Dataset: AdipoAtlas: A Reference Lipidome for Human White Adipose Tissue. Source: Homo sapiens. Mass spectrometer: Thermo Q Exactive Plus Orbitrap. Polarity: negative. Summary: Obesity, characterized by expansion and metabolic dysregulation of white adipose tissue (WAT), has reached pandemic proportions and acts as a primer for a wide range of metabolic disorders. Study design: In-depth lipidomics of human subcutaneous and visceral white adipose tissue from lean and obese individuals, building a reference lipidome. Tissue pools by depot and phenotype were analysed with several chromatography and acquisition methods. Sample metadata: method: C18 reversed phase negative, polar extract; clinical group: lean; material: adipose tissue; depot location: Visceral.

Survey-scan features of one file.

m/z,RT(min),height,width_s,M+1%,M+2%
378.918,18.92,2.5e5,22,8,-
102.957,18.92,1.3e5,25,-,-
306.919,18.92,9.1e4,19,-,-
908.600,18.92,4.9e4,19,-,-
514.893,18.93,8.2e4,19,-,-
186.929,18.93,8.0e4,46,-,-
842.619,18.93,4.3e4,16,-,-
1014.710,18.93,4.1e4,12,69,-
226.966,18.93,3.2e5,26,-,-
384.935,18.93,2.4e5,22,9,-
882.623,18.93,1.7e5,15,53,17
794.532,18.93,1.5e5,11,47,13
160.976,18.93,9.7e4,3,-,-
254.917,18.93,6.8e4,25,-,-
950.610,18.93,4.0e4,12,-,-
726.544,18.94,9.5e5,12,45,11
362.941,18.94,1.4e5,21,-,-
862.519,18.94,5.6e4,11,-,-
588.898,18.94,4.2e4,13,-,-
316.948,18.95,5.4e5,40,-,-
446.906,18.95,1.3e5,20,-,-
322.904,18.96,4.5e4,19,-,-
232.915,18.97,4.4e4,18,-,-
294.953,18.99,1.3e5,46,-,-
160.976,18.99,9.7e4,8,-,-
134.865,19.00,1.1e6,3,-,-
636.557,19.00,2.0e5,10,43,12
794.570,19.00,9.4e4,11,49,-
620.562,19.00,7.3e4,10,46,-
134.865,19.03,8.6e5,16,-,-
992.638,19.04,5.4e4,11,-,-
738.561,19.04,4.6e4,10,-,-
737.557,19.06,8.5e4,9,-,-
926.610,19.06,7.1e4,9,62,20
795.635,19.06,4.0e4,7,42,-
858.623,19.07,4.6e5,13,53,-
722.513,19.07,3.7e5,9,46,13
940.680,19.07,2.4e5,9,68,19
923.647,19.07,2.3e5,11,55,17
748.529,19.07,1.8e5,9,50,-
184.007,19.07,1.8e5,73,-,-
966.695,19.07,1.4e5,10,64,24
991.634,19.07,9.2e4,11,-,-
640.552,19.07,4.8e4,9,46,-
908.639,19.07,4.5e4,13,59,-
884.600,19.07,4.1e4,32,60,-
688.588,19.07,3.9e4,19,63,-
1008.667,19.09,6.3e4,8,66,18
871.616,19.14,3.4e5,17,55,17
860.629,19.14,6.3e4,13,-,-
823.582,19.14,3.9e4,18,-,-
939.603,19.15,1.1e5,21,53,18
743.605,19.15,6.7e4,6,53,-
608.562,19.15,5.9e4,11,30,-
776.560,19.15,4.9e4,9,44,-
793.600,19.15,4.3e4,15,44,29
835.617,19.20,1.3e5,18,-,-
806.592,19.23,1.1e6,18,47,12
900.595,19.23,6.4e5,23,49,15
752.560,19.23,2.3e5,12,45,13
874.579,19.23,1.6e5,22,-,-
831.650,19.23,1.0e5,19,33,16
313.078,19.23,5.9e4,8,-,-
609.556,19.23,5.4e4,10,-,-
962.565,19.25,4.2e4,22,-,-
239.060,19.25,6.5e4,11,-,-
830.648,19.28,3.7e5,22,-,-
160.976,19.28,8.8e4,11,-,-
822.579,19.28,6.2e4,24,-,-
134.866,19.29,3.9e5,11,-,-
745.558,19.29,3.4e5,11,-,-
968.582,19.31,2.0e5,24,49,17
875.582,19.31,7.3e4,19,28,-
612.557,19.31,5.6e4,10,-,-
916.680,19.31,5.1e4,9,-,-
674.609,19.31,5.1e4,9,-,-
724.529,19.31,4.3e4,11,-,-
744.555,19.31,7.8e5,11,-,-
829.644,19.31,7.2e5,21,-,-
800.626,19.31,1.2e5,10,52,16
812.542,19.31,1.1e5,11,47,14
746.561,19.31,8.5e4,11,33,-
135.011,19.31,6.8e4,54,-,-
898.635,19.31,6.1e4,20,-,-
699.516,19.31,5.3e4,9,-,-
714.544,19.31,4.1e4,10,-,-
965.618,19.32,4.0e4,24,-,-
115.021,19.34,8.3e4,47,15,-
698.513,19.36,1.1e5,10,-,-
897.631,19.37,1.2e5,23,-,-
1037.573,19.37,4.9e4,20,38,-
880.529,19.37,3.9e4,11,55,-
256.955,19.40,6.0e4,19,-,-
942.566,19.44,5.2e4,20,-,-
1036.569,19.45,7.8e4,27,-,-
1104.556,19.45,4.3e4,17,51,-
105.017,19.46,8.6e4,46,-,-
104.021,19.47,4.5e4,42,-,-
160.976,19.50,1.4e5,13,-,-
102.902,19.51,9.7e4,378,-,-
624.557,19.52,1.2e5,12,40,-
243.947,19.55,4.0e4,35,-,-
778.576,19.56,2.8e5,11,-,-
157.012,19.57,1.2e5,135,-,-
779.579,19.59,1.5e5,11,-,-
648.594,19.59,1.5e5,11,46,10
716.523,19.59,1.2e5,9,40,-
875.686,19.59,9.2e4,17,55,20
934.691,19.59,4.9e4,10,68,-
685.534,19.59,4.3e4,11,-,-
960.706,19.59,4.3e4,9,56,-
650.573,19.59,4.3e4,10,51,-
724.529,19.59,4.1e4,12,58,-
683.527,19.60,4.1e5,14,-,-
709.543,19.60,1.7e5,14,-,-
712.553,19.60,1.1e5,13,-,-
682.531,19.60,9.4e4,15,-,-
655.507,19.60,8.4e4,9,-,-
742.539,19.60,7.0e4,10,-,-
708.547,19.60,5.1e4,11,-,-
846.563,19.60,5.1e4,11,-,-
872.683,19.60,4.1e4,10,-,-
210.884,19.61,4.1e4,33,-,-
228.963,19.63,7.7e4,37,-,-
227.967,19.63,6.7e4,38,20,-
984.706,19.63,1.5e5,10,-,-
710.546,19.63,7.1e4,13,34,-
658.517,19.63,6.3e4,11,-,-
629.492,19.63,6.1e4,9,41,-
665.536,19.63,4.9e4,8,42,-
656.512,19.63,3.9e4,11,-,-
158.975,19.64,7.4e5,27,-,-
160.976,19.64,1.7e5,19,-,-
639.521,19.64,7.2e4,8,40,-
116.921,19.64,6.1e4,28,-,-
725.609,19.66,4.4e4,10,-,-
115.921,19.67,5.4e5,28,-,-
294.953,19.67,2.9e5,35,12,16
766.539,19.67,2.3e5,9,47,-
684.531,19.67,1.7e5,15,-,-
985.710,19.67,1.1e5,10,-,-
596.562,19.67,9.4e4,10,44,-
159.975,19.67,9.0e4,26,-,-
304.914,19.67,8.5e4,38,-,-
1052.693,19.67,6.8e4,9,-,-
288.936,19.67,6.1e4,39,-,-
372.901,19.67,4.8e4,36,-,-
156.981,19.67,4.1e4,17,-,-
310.931,19.68,5.0e5,36,-,-
100.933,19.68,3.7e5,27,-,-
527.447,19.68,1.8e5,9,37,-
226.966,19.69,5.3e5,40,-,-
362.941,19.69,2.9e5,34,-,-
317.951,19.69,7.5e4,33,-,-
1178.778,19.69,4.0e4,9,-,-
139.007,19.70,2.9e5,90,-,-
639.568,19.70,1.3e5,10,39,11
508.876,19.70,6.7e4,27,-,-
657.513,19.70,6.0e4,17,-,-
332.922,19.70,5.8e4,36,-,-
364.938,19.70,4.3e4,34,-,-
869.675,19.70,3.9e4,9,50,-
316.948,19.71,1.2e6,36,-,-
378.918,19.71,5.2e5,34,-,-
452.923,19.71,4.4e5,31,-,-
612.549,19.71,4.1e5,11,44,33
446.906,19.71,3.2e5,32,-,-
674.609,19.71,2.7e5,23,50,-
514.893,19.71,2.2e5,32,-,-
805.644,19.71,1.9e5,15,51,13
164.927,19.71,1.2e5,39,-,-
440.889,19.71,8.2e4,32,-,-
101.934,19.71,4.9e4,19,-,-
664.580,19.71,4.4e4,5,-,-
424.911,19.71,4.3e4,31,-,-
363.941,19.71,4.2e4,30,-,-
873.632,19.71,4.1e4,11,64,-
190.928,19.71,4.1e4,18,-,-
384.935,19.72,5.9e5,33,8,-
102.957,19.72,2.5e5,36,-,-
402.885,19.72,4.6e4,37,-,-
166.924,19.72,3.9e4,36,-,-
104.954,19.73,9.2e4,37,-,-
116.928,19.73,9.1e4,42,-,-
510.881,19.73,6.3e4,21,-,-
390.892,19.73,5.4e4,28,-,-
376.903,19.73,4.4e4,11,-,-
576.864,19.73,4.2e4,33,-,-
129.976,19.74,1.5e5,37,-,-
582.881,19.74,1.4e5,29,-,-
254.917,19.74,1.2e5,35,-,-
615.549,19.74,5.9e4,10,-,-
232.915,19.74,5.7e4,38,-,-
436.877,19.74,4.7e4,20,-,-
804.593,19.74,4.5e4,12,60,-
238.932,19.75,1.8e5,33,-,-
186.929,19.75,1.2e5,36,-,-
374.906,19.75,1.1e5,34,-,-
656.885,19.75,5.4e4,21,-,-
400.909,19.75,5.3e4,33,-,-
